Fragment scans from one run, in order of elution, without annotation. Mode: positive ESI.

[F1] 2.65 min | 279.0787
BEGIN PEAKS
65.005|3
81.014|2
92.020|25
93.025|4
95.030|5
103.025|3
107.033|3
108.017|61
109.021|5
120.055|42
121.058|4
122.046|10
123.053|5
124.061|100
125.046|4
125.063|6
155.990|37
186.013|20
204.027|44
205.031|5
213.096|16
279.077|7
END PEAKS

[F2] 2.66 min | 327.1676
BEGIN PEAKS
86.065|6
105.046|5
108.934|4
111.019|5
119.057|5
135.020|5
135.056|5
165.002|5
167.049|7
170.039|4
171.081|4
189.073|5
191.056|5
267.178|16
307.141|12
312.113|26
313.119|20
314.126|11
325.153|42
327.170|100
END PEAKS

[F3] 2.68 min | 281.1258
BEGIN PEAKS
92.020|14
103.025|17
107.057|6
108.017|44
120.055|100
121.061|10
122.046|7
123.053|6
124.061|71
125.069|5
129.044|6
147.059|5
149.041|5
155.990|13
156.996|9
161.078|8
186.012|13
204.026|24
205.027|5
213.094|11
279.104|5
281.123|32
END PEAKS

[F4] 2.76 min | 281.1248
BEGIN PEAKS
91.024|9
107.063|5
108.022|6
120.056|9
124.062|15
131.059|5
137.033|4
145.042|6
145.076|4
161.076|6
163.020|5
164.996|6
191.089|5
203.988|11
204.025|7
219.012|18
247.980|7
263.006|100
264.009|14
265.995|8
279.104|6
281.123|16
END PEAKS

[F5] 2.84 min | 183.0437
BEGIN PEAKS
79.023|20
109.038|26
115.028|100
141.034|20
142.041|33
167.046|25
168.047|58
END PEAKS

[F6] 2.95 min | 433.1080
BEGIN PEAKS
86.065|7
133.026|8
151.015|6
267.051|6
271.046|9
283.048|100
284.052|29
295.048|14
305.067|6
309.066|17
313.061|76
314.064|16
315.068|7
323.080|23
324.085|7
337.061|23
338.062|11
349.062|17
361.068|8
379.074|13
397.080|7
398.088|5
END PEAKS

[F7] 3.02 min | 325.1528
BEGIN PEAKS
94.044|16
107.059|18
121.038|18
123.055|25
131.060|22
135.053|20
137.034|25
143.066|15
145.037|20
145.078|39
147.056|21
159.093|22
164.997|20
217.071|17
229.069|37
237.078|16
251.111|22
305.129|22
307.180|30
323.138|34
323.171|17
325.151|100
END PEAKS

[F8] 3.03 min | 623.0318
BEGIN PEAKS
269.924|5
287.935|4
289.932|6
329.949|4
331.944|12
333.940|4
351.952|8
353.945|4
373.958|5
393.963|23
395.961|4
413.971|13
415.966|12
455.982|18
457.979|5
475.990|21
477.985|34
540.004|89
541.008|10
558.014|27
559.016|4
623.032|100
END PEAKS

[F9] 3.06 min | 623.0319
BEGIN PEAKS
269.923|5
287.937|4
289.932|6
329.948|4
331.945|12
333.942|4
351.951|8
353.946|4
393.964|21
395.960|4
413.972|11
415.967|12
455.984|18
457.980|6
475.989|20
477.985|34
478.980|4
540.004|94
541.007|10
558.014|29
623.032|100
END PEAKS

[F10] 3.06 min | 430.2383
BEGIN PEAKS
81.038|5
84.049|3
99.015|6
102.063|6
115.012|12
123.091|18
159.044|39
160.045|2
176.071|4
216.106|100
217.109|14
218.112|2
242.124|8
430.238|10
END PEAKS

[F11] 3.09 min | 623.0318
BEGIN PEAKS
269.923|5
287.935|4
289.932|7
291.929|5
329.949|5
331.945|10
333.940|5
351.951|9
353.947|5
373.957|5
393.963|23
413.971|13
415.966|13
455.984|21
457.980|6
475.990|20
477.985|40
478.985|4
540.004|96
541.007|9
558.015|32
623.032|100
END PEAKS

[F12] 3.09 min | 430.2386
BEGIN PEAKS
81.039|2
84.050|3
99.015|6
102.063|13
109.037|3
115.013|11
123.092|14
124.094|2
159.043|39
160.045|3
161.078|3
176.076|3
189.074|2
216.106|100
217.109|12
218.111|3
242.123|5
267.123|2
349.222|2
367.202|2
427.220|4
430.237|12
END PEAKS

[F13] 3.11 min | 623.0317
BEGIN PEAKS
269.923|4
289.931|7
290.917|4
291.926|4
311.937|4
331.944|10
333.941|4
351.952|8
353.945|5
373.958|5
393.964|21
413.971|16
415.966|12
455.983|18
457.979|7
475.991|24
477.986|40
478.982|5
540.004|96
541.005|12
558.015|29
623.032|100
END PEAKS

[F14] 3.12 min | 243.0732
BEGIN PEAKS
91.024|3
103.025|4
118.039|3
130.040|8
145.052|15
146.055|2
157.042|5
170.050|24
171.056|2
172.066|100
173.071|10
180.157|3
182.052|4
190.078|3
198.048|72
198.168|15
199.052|6
200.063|12
216.061|45
217.063|6
225.062|3
243.073|41
END PEAKS

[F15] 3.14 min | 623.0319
BEGIN PEAKS
269.923|4
287.936|4
289.932|7
290.913|4
331.945|11
351.953|9
353.949|5
373.959|5
393.964|20
395.959|4
413.971|13
415.966|13
455.982|18
457.979|6
475.990|22
477.986|36
478.984|4
540.004|89
541.006|11
558.015|30
559.016|4
623.031|100
END PEAKS

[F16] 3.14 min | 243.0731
BEGIN PEAKS
103.026|7
118.037|3
128.025|3
129.016|3
130.041|12
141.046|4
145.053|25
146.054|4
157.048|4
170.051|24
171.054|7
172.067|100
173.069|12
190.081|3
197.068|3
198.048|96
198.165|4
199.051|9
200.065|18
216.060|51
217.062|3
243.074|43
END PEAKS

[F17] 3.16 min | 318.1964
BEGIN PEAKS
86.066|3
198.111|7
199.121|2
211.094|4
270.194|4
285.159|2
299.150|3
300.185|100
301.187|17
302.192|3
318.196|11
END PEAKS

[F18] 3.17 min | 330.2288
BEGIN PEAKS
86.066|100
91.024|6
95.056|6
107.057|11
133.075|6
135.057|8
143.062|6
146.095|38
147.093|9
151.043|6
157.112|62
158.114|7
161.074|9
172.112|7
185.111|8
195.098|7
218.109|6
250.201|6
252.183|15
253.184|6
268.212|7
270.193|7
END PEAKS

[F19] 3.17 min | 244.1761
BEGIN PEAKS
86.068|11
95.055|13
105.042|8
109.075|6
114.101|6
124.088|8
125.073|4
138.103|8
142.099|30
143.104|6
156.117|19
159.057|6
170.048|5
172.067|18
173.070|4
180.152|6
189.027|4
198.048|15
198.167|100
216.060|14
242.145|4
END PEAKS

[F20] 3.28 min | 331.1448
BEGIN PEAKS
117.042|6
145.042|6
171.064|5
173.038|12
183.059|9
187.056|41
196.070|8
199.057|8
207.099|7
209.080|7
213.072|6
223.095|11
224.102|11
225.074|13
225.110|37
226.115|6
238.082|6
239.089|7
249.113|11
267.125|100
268.127|11
313.136|10
END PEAKS

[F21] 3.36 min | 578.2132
BEGIN PEAKS
120.056|9
123.018|13
150.033|36
151.017|18
151.039|32
152.047|13
192.047|100
193.052|70
194.060|29
206.064|31
267.052|14
269.068|9
284.082|10
312.076|21
325.080|10
326.092|24
328.108|39
329.118|9
343.121|20
387.143|8
519.183|9
575.282|19
END PEAKS

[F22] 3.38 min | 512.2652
BEGIN PEAKS
125.996|13
209.116|13
211.130|12
269.142|34
295.159|12
305.216|27
323.227|25
333.212|20
339.222|14
341.239|24
351.223|100
352.225|26
367.218|13
369.234|42
370.243|15
385.228|14
387.247|29
494.253|15
509.235|12
509.268|16
510.284|11
512.264|18
END PEAKS

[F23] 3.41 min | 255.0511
BEGIN PEAKS
93.041|4
103.025|4
105.042|6
119.059|8
129.008|6
131.022|6
131.060|5
139.098|4
152.996|34
159.094|4
213.032|5
255.051|100
END PEAKS

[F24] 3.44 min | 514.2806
BEGIN PEAKS
125.997|51
185.115|12
199.130|18
208.046|29
209.115|22
211.132|11
227.127|35
253.144|21
297.135|13
317.216|30
333.213|25
334.213|11
335.227|100
336.231|27
351.224|46
352.228|14
353.238|38
354.240|11
369.232|27
460.247|40
478.261|27
494.254|24
END PEAKS

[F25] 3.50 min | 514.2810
BEGIN PEAKS
125.996|37
208.046|24
209.115|12
211.132|19
225.148|13
227.126|13
241.142|9
253.145|32
297.137|19
317.218|25
335.228|100
336.233|25
343.146|21
351.225|10
353.240|26
453.255|20
460.244|12
478.264|16
496.275|9
511.302|47
512.259|9
512.303|28
END PEAKS

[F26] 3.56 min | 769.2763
BEGIN PEAKS
150.033|24
151.016|18
192.047|100
193.054|48
194.060|14
206.065|29
267.049|9
312.076|15
324.074|15
325.086|27
326.091|24
328.108|12
329.165|9
343.121|15
383.118|41
384.119|15
385.131|25
415.141|12
419.199|8
503.144|7
517.160|8
651.189|8
END PEAKS

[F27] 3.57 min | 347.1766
BEGIN PEAKS
107.058|6
145.079|14
159.059|35
161.038|28
161.075|8
169.081|9
171.060|13
172.066|8
173.076|10
185.077|9
187.056|6
187.092|11
188.062|7
201.073|100
202.077|11
213.074|17
219.084|13
227.090|36
228.095|7
265.145|8
283.158|17
329.165|22
END PEAKS

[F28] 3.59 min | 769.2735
BEGIN PEAKS
150.033|30
151.016|16
192.047|100
193.055|43
194.063|18
206.064|21
312.079|15
324.077|9
325.083|13
326.093|14
327.095|9
328.107|17
343.119|21
383.115|24
384.121|25
385.133|21
399.266|12
415.150|13
517.161|13
519.175|9
534.182|11
578.211|11
END PEAKS

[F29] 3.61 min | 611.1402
BEGIN PEAKS
119.023|4
147.021|57
148.025|7
165.034|5
303.039|100
304.043|19
305.042|2
609.361|2
END PEAKS

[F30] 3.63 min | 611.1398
BEGIN PEAKS
91.025|2
96.999|2
119.023|5
147.021|69
148.024|7
165.034|4
303.040|100
304.043|15
305.044|3
609.326|4
END PEAKS

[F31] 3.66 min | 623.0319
BEGIN PEAKS
125.966|4
269.925|4
287.936|4
289.933|6
290.916|4
291.927|4
311.936|4
331.944|12
351.952|9
353.948|4
393.964|22
413.970|13
415.967|12
455.983|18
457.980|6
475.989|18
477.985|35
478.988|4
540.005|87
541.005|11
558.016|29
623.032|100
END PEAKS

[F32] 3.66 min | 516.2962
BEGIN PEAKS
125.997|28
143.026|9
147.097|8
147.981|8
159.096|11
208.047|58
223.132|11
227.165|7
251.129|16
253.144|9
297.138|100
298.140|20
299.152|37
335.226|8
337.243|34
338.247|14
345.159|11
462.262|25
463.265|10
513.280|12
513.312|24
514.317|13
END PEAKS

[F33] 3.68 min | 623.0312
BEGIN PEAKS
269.925|5
274.918|5
289.931|8
329.948|5
331.944|13
333.939|4
351.951|9
353.948|6
373.957|5
393.963|22
395.961|4
413.970|15
415.967|15
455.984|21
457.980|6
475.990|22
477.985|38
478.986|4
540.004|99
541.008|10
558.015|32
623.031|100
END PEAKS

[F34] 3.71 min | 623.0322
BEGIN PEAKS
269.924|5
287.934|4
289.932|8
317.055|4
331.944|12
351.951|7
353.947|4
373.958|4
393.964|23
413.970|14
415.968|15
455.983|21
457.979|7
475.990|22
477.986|38
478.984|4
540.004|99
541.006|11
558.016|33
559.017|4
623.032|100
END PEAKS

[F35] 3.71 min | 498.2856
BEGIN PEAKS
107.058|5
125.997|100
133.077|6
145.077|8
147.094|6
159.095|13
161.110|8
173.111|6
189.108|5
211.129|5
213.146|5
229.142|7
237.148|6
319.232|14
337.244|31
338.246|8
355.255|25
356.258|8
462.260|8
480.274|14
496.276|6
498.293|5
END PEAKS

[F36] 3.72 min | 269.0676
BEGIN PEAKS
91.024|3
105.007|2
109.073|3
119.023|7
119.061|3
121.003|3
145.003|3
145.079|2
151.988|7
152.997|13
169.082|3
170.000|4
187.019|3
226.047|21
227.050|3
253.036|12
254.043|100
255.046|11
269.068|59
END PEAKS

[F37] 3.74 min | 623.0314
BEGIN PEAKS
147.021|8
287.934|5
289.931|7
290.916|5
317.055|14
331.944|12
351.952|7
353.946|4
373.957|4
393.964|21
395.960|5
413.971|13
415.967|14
455.982|17
457.979|6
475.990|21
477.986|34
478.985|4
540.004|91
541.009|9
558.015|31
623.032|100
END PEAKS

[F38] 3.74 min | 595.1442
BEGIN PEAKS
97.000|2
119.023|5
147.021|64
148.026|8
165.033|5
287.043|100
288.046|18
593.322|4
END PEAKS

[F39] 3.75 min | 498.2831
BEGIN PEAKS
95.057|7
107.056|8
109.074|8
119.059|9
125.997|100
131.059|7
145.077|8
147.093|9
159.096|18
161.111|9
163.054|6
173.112|8
217.069|15
253.148|8
319.233|7
331.071|12
337.245|10
345.157|7
353.241|8
495.302|7
496.266|14
498.290|12
END PEAKS

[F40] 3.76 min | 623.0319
BEGIN PEAKS
125.967|4
147.021|17
269.924|4
287.936|4
289.931|6
290.917|4
317.055|24
331.946|11
351.952|7
353.948|4
393.964|18
413.971|11
415.965|12
455.983|17
457.978|5
475.990|20
477.986|34
540.004|82
541.007|9
558.016|27
623.032|100
END PEAKS

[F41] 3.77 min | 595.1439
BEGIN PEAKS
97.001|3
119.023|6
147.021|75
148.025|12
177.033|6
191.088|3
195.043|2
215.122|3
279.074|2
287.043|100
288.047|12
289.048|2
437.267|2
555.283|2
592.266|3
592.309|4
593.260|3
593.326|10
END PEAKS

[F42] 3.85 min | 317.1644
BEGIN PEAKS
129.045|8
131.061|5
133.076|4
143.062|14
145.042|12
145.079|8
147.058|11
157.043|15
159.058|4
171.060|34
175.054|4
181.082|5
189.072|100
190.075|7
195.098|7
201.074|20
209.115|8
215.090|10
227.127|5
253.145|4
271.157|4
317.165|15
END PEAKS

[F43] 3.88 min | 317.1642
BEGIN PEAKS
105.044|10
129.045|16
143.062|9
145.041|12
145.079|10
146.048|8
147.056|11
155.062|11
157.041|13
159.098|9
163.089|9
169.080|10
171.061|26
189.072|100
190.078|19
195.099|8
201.074|15
209.116|15
215.088|12
227.128|11
251.163|8
317.161|8
END PEAKS

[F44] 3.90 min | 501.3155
BEGIN PEAKS
95.057|6
119.059|7
121.074|7
125.996|8
133.077|7
135.093|7
147.094|7
159.095|9
173.111|13
175.127|7
187.129|9
189.146|7
201.146|6
339.258|6
464.279|14
465.289|6
467.313|6
483.309|12
484.314|6
485.320|6
499.303|15
501.317|100
END PEAKS

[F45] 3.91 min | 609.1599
BEGIN PEAKS
119.023|3
147.021|48
148.025|7
177.034|5
301.060|100
302.064|22
303.068|3
309.086|2
606.327|2
607.292|3
607.341|3
END PEAKS

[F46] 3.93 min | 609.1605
BEGIN PEAKS
96.999|2
119.023|4
147.021|61
148.025|5
165.033|3
301.059|100
302.064|18
303.064|2
END PEAKS

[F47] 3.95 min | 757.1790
BEGIN PEAKS
91.023|2
119.022|7
121.074|2
147.021|100
148.025|17
163.019|5
165.031|3
175.094|2
287.046|3
303.038|33
304.045|6
375.169|2
389.188|6
389.258|2
477.114|4
539.094|3
755.351|2
755.383|3
END PEAKS

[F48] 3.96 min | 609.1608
BEGIN PEAKS
96.999|2
119.023|4
147.021|59
148.024|5
165.033|3
177.035|2
301.060|100
302.063|18
303.065|3
313.170|3
END PEAKS

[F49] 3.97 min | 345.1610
BEGIN PEAKS
131.061|3
143.061|5
145.041|8
147.020|10
155.064|10
157.080|17
161.037|4
171.061|6
177.034|13
189.074|3
197.077|7
203.089|12
215.090|3
217.070|100
218.072|11
229.071|14
235.133|5
243.088|21
253.145|17
299.154|9
331.181|8
345.160|11
END PEAKS

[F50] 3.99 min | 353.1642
BEGIN PEAKS
91.024|6
93.040|8
109.073|10
145.076|9
147.058|8
149.071|8
159.094|14
163.092|6
171.095|14
173.112|10
187.090|7
197.114|6
199.130|8
201.112|7
252.168|6
269.181|15
270.178|8
287.188|7
288.189|7
320.211|6
351.203|7
353.165|100
END PEAKS

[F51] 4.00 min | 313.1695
BEGIN PEAKS
91.026|3
129.046|5
131.061|10
143.063|3
145.042|9
157.080|9
159.059|100
160.063|9
169.081|4
171.059|3
171.096|3
183.097|4
185.077|21
197.078|6
197.114|3
211.094|10
212.098|3
237.113|3
252.137|13
253.141|3
267.161|3
313.169|30
END PEAKS

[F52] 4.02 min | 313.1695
BEGIN PEAKS
91.025|5
107.058|4
116.035|4
129.044|4
131.062|18
145.041|8
145.079|6
149.074|5
155.064|4
157.078|6
159.059|100
160.062|10
171.060|4
171.095|4
183.097|4
185.077|15
197.078|5
211.094|6
237.114|7
252.137|17
267.160|8
313.170|21
END PEAKS

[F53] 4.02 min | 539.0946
BEGIN PEAKS
109.074|1
152.996|5
175.093|1
241.038|1
270.041|2
363.079|1
377.058|1
387.079|6
388.091|2
389.095|11
390.098|2
403.039|2
413.059|3
414.066|1
415.076|2
416.082|1
431.073|1
497.096|1
521.085|4
522.085|1
537.288|2
539.096|100
END PEAKS

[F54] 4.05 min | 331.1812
BEGIN PEAKS
109.075|17
131.061|12
143.062|11
145.042|22
145.078|13
157.043|13
157.079|14
165.070|47
171.059|21
171.097|14
185.079|11
187.056|40
188.064|16
203.089|100
204.093|11
215.089|13
227.127|13
229.104|17
267.162|16
285.171|14
315.142|14
331.183|20
END PEAKS

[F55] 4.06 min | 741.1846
BEGIN PEAKS
119.023|5
147.021|100
148.025|11
165.034|4
287.043|26
288.047|5
END PEAKS

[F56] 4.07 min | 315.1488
BEGIN PEAKS
145.043|4
149.072|9
157.043|9
159.059|6
161.039|4
171.060|10
173.039|3
187.056|100
188.060|12
197.114|3
199.058|17
209.115|3
211.132|3
213.074|27
214.078|4
215.126|4
227.128|4
243.197|3
253.182|6
269.140|5
271.193|4
315.148|9
END PEAKS

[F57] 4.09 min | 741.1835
BEGIN PEAKS
119.023|5
147.021|100
148.025|10
165.034|4
287.043|28
288.046|5
END PEAKS

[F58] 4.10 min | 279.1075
BEGIN PEAKS
94.976|2
173.031|11
183.015|3
201.028|100
202.033|13
219.040|74
220.046|10
END PEAKS

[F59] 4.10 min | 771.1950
BEGIN PEAKS
119.023|3
145.005|15
147.021|51
148.025|4
177.035|100
178.039|11
287.043|25
288.046|5
317.057|8
END PEAKS

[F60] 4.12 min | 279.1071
BEGIN PEAKS
171.018|2
173.029|7
183.015|2
201.028|100
202.032|13
219.040|64
220.043|10
END PEAKS

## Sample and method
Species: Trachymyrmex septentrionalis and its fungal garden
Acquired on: impact HD
Extract: dichloromethane:methanol 2:1
Material: fungus garden
Latitude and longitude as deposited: 34.59 N, 78.45 W
Dataset: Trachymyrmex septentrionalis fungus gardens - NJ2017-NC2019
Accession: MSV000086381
